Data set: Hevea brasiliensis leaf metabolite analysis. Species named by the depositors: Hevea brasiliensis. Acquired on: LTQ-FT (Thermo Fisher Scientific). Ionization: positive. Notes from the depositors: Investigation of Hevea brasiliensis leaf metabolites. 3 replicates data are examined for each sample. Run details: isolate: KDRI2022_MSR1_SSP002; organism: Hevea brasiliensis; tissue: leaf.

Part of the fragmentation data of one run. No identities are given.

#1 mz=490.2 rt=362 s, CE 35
<mz>148.1 472.1</mz>
<relInt>100 2</relInt>

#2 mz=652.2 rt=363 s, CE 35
<mz>325.0 486.6 449.0 634.1 289.1 504.7 306.7 342.9 620.4 634.8</mz>
<relInt>100 31 31 20 18 16 14 8 8 7</relInt>

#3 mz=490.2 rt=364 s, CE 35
<mz>148.1 472.0</mz>
<relInt>100 2</relInt>

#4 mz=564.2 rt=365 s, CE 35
<mz>255.0 417.0 416.4 325.0 163.1 237.1 466.0</mz>
<relInt>100 27 9 5 4 2 1</relInt>

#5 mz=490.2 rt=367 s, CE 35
<mz>148.1 471.9 325.0</mz>
<relInt>100 3 1</relInt>

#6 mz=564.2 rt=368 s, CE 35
<mz>255.0 416.8 324.9 163.0 237.2 546.0 520.6</mz>
<relInt>100 30 8 3 2 2 1</relInt>

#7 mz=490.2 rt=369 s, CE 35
<mz>148.1 472.0</mz>
<relInt>100 3</relInt>

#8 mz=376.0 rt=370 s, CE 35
<mz>308.0</mz>
<relInt>100</relInt>

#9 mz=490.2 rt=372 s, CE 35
<mz>148.1 472.0 454.8 310.1 279.2</mz>
<relInt>100 4 3 2 2</relInt>

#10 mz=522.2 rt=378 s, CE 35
<mz>504.1 402.1 346.3 342.9 240.2 325.0 494.1 459.9 486.3 342.2</mz>
<relInt>100 67 35 34 33 32 27 27 25 25</relInt>

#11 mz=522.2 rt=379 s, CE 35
<mz>434.2 324.9 476.5 504.9 486.1 342.4 504.2 233.8 313.3 479.5</mz>
<relInt>100 94 86 84 80 69 67 58 58 40</relInt>

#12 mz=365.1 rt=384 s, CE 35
<mz>203.0 185.1</mz>
<relInt>100 64</relInt>

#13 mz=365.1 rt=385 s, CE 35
<mz>203.0 185.0</mz>
<relInt>100 64</relInt>

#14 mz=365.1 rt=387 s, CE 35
<mz>203.1 185.1</mz>
<relInt>100 65</relInt>

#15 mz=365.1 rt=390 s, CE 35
<mz>203.1 185.1</mz>
<relInt>100 63</relInt>

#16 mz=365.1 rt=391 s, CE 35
<mz>203.1 185.1</mz>
<relInt>100 66</relInt>

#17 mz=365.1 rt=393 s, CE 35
<mz>203.1 185.0</mz>
<relInt>100 62</relInt>

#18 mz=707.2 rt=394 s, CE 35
<mz>545.3 543.1 527.1 484.7 620.7 587.4 424.9 525.5 599.4 692.9</mz>
<relInt>100 78 45 31 27 26 23 21 20 19</relInt>

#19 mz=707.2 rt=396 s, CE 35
<mz>425.0 545.2 526.8 365.2 679.5 455.0 447.5 689.3 648.3 417.5</mz>
<relInt>100 90 28 26 24 18 18 15 10 9</relInt>

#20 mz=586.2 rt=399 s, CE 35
<mz>537.3 406.3 569.2 536.7 568.2 524.4 398.5 526.3 396.5 304.1</mz>
<relInt>100 80 74 71 67 67 63 60 46 45</relInt>

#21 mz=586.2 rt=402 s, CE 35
<mz>288.2 568.0 542.2 404.1 321.3 244.1 440.1 549.9 538.2 376.1</mz>
<relInt>100 88 65 63 50 48 48 41 38 38</relInt>

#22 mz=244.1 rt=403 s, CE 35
<mz>227.1 130.1 129.1 198.1 181.1 84.1 87.1 83.1</mz>
<relInt>100 43 18 15 3 3 1 1</relInt>

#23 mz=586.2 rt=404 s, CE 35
<mz>568.0 321.2 288.3 343.4 529.3 569.1 462.5 574.2 453.4 448.2</mz>
<relInt>100 32 30 20 19 18 14 14 13 12</relInt>

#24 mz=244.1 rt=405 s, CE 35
<mz>227.1 130.1 129.1 198.1 181.1 84.1 83.1</mz>
<relInt>100 47 18 16 3 3 1</relInt>

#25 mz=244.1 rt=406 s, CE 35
<mz>227.1 130.1 129.1 198.1 181.1 84.1 83.1</mz>
<relInt>100 46 18 15 3 3 1</relInt>

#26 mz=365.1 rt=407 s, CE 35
<mz>203.0 185.1</mz>
<relInt>100 65</relInt>

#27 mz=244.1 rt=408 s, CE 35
<mz>227.1 130.1 129.1 198.1 181.1 84.1 83.1</mz>
<relInt>100 44 16 16 3 3 1</relInt>

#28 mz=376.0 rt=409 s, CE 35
<mz>308.0</mz>
<relInt>100</relInt>

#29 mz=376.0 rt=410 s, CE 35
<mz>308.0</mz>
<relInt>100</relInt>

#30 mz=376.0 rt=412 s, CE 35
<mz>308.0</mz>
<relInt>100</relInt>

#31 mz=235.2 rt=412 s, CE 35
<mz>86.1</mz>
<relInt>100</relInt>

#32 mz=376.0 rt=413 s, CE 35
<mz>308.0</mz>
<relInt>100</relInt>

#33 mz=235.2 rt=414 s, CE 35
<mz>86.1</mz>
<relInt>100</relInt>

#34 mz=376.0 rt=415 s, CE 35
<mz>308.0</mz>
<relInt>100</relInt>

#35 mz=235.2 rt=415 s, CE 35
<mz>86.1</mz>
<relInt>100</relInt>

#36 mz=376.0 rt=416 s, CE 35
<mz>308.0</mz>
<relInt>100</relInt>

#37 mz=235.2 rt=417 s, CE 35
<mz>86.1</mz>
<relInt>100</relInt>

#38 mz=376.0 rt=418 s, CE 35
<mz>308.0</mz>
<relInt>100</relInt>

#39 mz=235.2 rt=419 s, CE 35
<mz>86.1</mz>
<relInt>100</relInt>

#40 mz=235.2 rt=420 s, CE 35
<mz>86.1</mz>
<relInt>100</relInt>

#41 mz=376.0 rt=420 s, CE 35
<mz>308.0</mz>
<relInt>100</relInt>

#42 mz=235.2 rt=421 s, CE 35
<mz>86.2</mz>
<relInt>100</relInt>

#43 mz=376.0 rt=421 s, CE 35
<mz>308.0</mz>
<relInt>100</relInt>

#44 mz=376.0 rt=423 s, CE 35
<mz>308.0</mz>
<relInt>100</relInt>

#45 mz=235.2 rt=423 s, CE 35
<mz>86.1</mz>
<relInt>100</relInt>

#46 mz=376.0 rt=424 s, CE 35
<mz>308.0</mz>
<relInt>100</relInt>

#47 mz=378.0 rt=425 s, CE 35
<mz>310.0</mz>
<relInt>100</relInt>

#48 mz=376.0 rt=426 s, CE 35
<mz>308.0</mz>
<relInt>100</relInt>

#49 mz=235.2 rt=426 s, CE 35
<mz>86.1</mz>
<relInt>100</relInt>

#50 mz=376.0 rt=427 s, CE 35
<mz>308.0</mz>
<relInt>100</relInt>

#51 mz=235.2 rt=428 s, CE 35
<mz>86.1</mz>
<relInt>100</relInt>

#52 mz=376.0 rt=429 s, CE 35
<mz>308.0</mz>
<relInt>100</relInt>

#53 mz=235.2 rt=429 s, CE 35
<mz>86.1</mz>
<relInt>100</relInt>

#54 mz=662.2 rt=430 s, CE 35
<mz>478.9 305.1 287.1 323.0 608.8 626.5 450.9 414.9 333.0 269.1</mz>
<relInt>100 70 51 28 24 23 20 18 13 13</relInt>

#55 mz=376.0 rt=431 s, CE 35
<mz>308.0 279.1</mz>
<relInt>100 1</relInt>

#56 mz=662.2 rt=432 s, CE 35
<mz>479.0 305.1 287.1 608.5 626.7 322.9 258.9 269.1 451.0 415.1</mz>
<relInt>100 83 63 38 25 22 18 14 13 12</relInt>

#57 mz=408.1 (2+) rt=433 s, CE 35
<mz>390.1 246.2 311.0 245.2 348.3 391.2 347.4 292.0 317.2 277.1</mz>
<relInt>100 81 69 45 38 27 15 15 14 14</relInt>

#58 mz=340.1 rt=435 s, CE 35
<mz>322.1 175.0 189.0 286.9 304.9 157.1 171.1 304.2 269.0 178.2</mz>
<relInt>100 53 34 18 14 9 8 7 2 1</relInt>

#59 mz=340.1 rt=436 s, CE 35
<mz>322.1 175.0 189.0 287.0 304.9 171.1 157.0 304.3 303.6 269.1</mz>
<relInt>100 53 34 15 14 10 9 5 3 2</relInt>

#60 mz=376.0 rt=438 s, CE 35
<mz>307.9</mz>
<relInt>100</relInt>

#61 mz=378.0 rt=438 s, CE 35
<mz>310.0</mz>
<relInt>100</relInt>

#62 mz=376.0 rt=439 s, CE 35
<mz>308.0</mz>
<relInt>100</relInt>

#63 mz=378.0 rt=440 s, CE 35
<mz>310.0</mz>
<relInt>100</relInt>

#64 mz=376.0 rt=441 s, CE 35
<mz>308.0</mz>
<relInt>100</relInt>

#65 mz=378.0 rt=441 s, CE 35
<mz>310.0</mz>
<relInt>100</relInt>

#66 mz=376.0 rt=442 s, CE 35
<mz>308.0</mz>
<relInt>100</relInt>

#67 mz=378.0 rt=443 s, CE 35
<mz>310.0</mz>
<relInt>100</relInt>

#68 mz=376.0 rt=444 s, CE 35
<mz>308.0</mz>
<relInt>100</relInt>

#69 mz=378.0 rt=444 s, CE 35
<mz>310.0</mz>
<relInt>100</relInt>

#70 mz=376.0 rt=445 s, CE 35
<mz>308.0</mz>
<relInt>100</relInt>

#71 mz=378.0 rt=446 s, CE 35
<mz>310.0</mz>
<relInt>100</relInt>

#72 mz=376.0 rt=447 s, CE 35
<mz>308.0</mz>
<relInt>100</relInt>

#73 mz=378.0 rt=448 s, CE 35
<mz>310.0</mz>
<relInt>100</relInt>

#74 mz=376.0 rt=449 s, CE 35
<mz>308.0</mz>
<relInt>100</relInt>

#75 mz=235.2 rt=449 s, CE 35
<mz>86.1</mz>
<relInt>100</relInt>

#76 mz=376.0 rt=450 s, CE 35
<mz>308.0</mz>
<relInt>100</relInt>

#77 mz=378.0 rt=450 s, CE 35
<mz>310.0</mz>
<relInt>100</relInt>

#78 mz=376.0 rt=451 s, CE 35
<mz>308.0</mz>
<relInt>100</relInt>

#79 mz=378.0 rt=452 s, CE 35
<mz>310.0</mz>
<relInt>100</relInt>

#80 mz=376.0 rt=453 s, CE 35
<mz>308.0</mz>
<relInt>100</relInt>

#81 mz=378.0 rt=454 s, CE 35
<mz>309.9</mz>
<relInt>100</relInt>

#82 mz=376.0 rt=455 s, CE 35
<mz>307.9</mz>
<relInt>100</relInt>

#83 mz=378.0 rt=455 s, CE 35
<mz>310.0</mz>
<relInt>100</relInt>

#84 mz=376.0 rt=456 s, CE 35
<mz>307.9</mz>
<relInt>100</relInt>

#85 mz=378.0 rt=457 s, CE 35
<mz>310.0</mz>
<relInt>100</relInt>

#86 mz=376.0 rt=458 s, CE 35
<mz>308.0</mz>
<relInt>100</relInt>

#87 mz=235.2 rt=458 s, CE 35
<mz>86.1</mz>
<relInt>100</relInt>

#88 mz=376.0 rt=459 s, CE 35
<mz>307.9</mz>
<relInt>100</relInt>

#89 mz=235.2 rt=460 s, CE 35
<mz>86.1</mz>
<relInt>100</relInt>

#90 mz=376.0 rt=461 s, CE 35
<mz>308.0</mz>
<relInt>100</relInt>

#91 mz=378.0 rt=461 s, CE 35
<mz>309.9</mz>
<relInt>100</relInt>

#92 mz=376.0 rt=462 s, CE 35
<mz>308.0</mz>
<relInt>100</relInt>

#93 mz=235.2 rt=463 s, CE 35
<mz>86.1</mz>
<relInt>100</relInt>

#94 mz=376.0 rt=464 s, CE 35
<mz>308.0</mz>
<relInt>100</relInt>

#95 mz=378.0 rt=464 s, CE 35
<mz>310.0</mz>
<relInt>100</relInt>

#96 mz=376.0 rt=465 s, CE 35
<mz>308.0</mz>
<relInt>100</relInt>

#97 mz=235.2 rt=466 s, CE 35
<mz>86.1</mz>
<relInt>100</relInt>

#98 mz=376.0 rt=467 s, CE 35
<mz>307.9</mz>
<relInt>100</relInt>

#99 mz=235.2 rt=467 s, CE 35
<mz>86.1</mz>
<relInt>100</relInt>

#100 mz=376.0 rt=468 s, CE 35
<mz>308.0</mz>
<relInt>100</relInt>
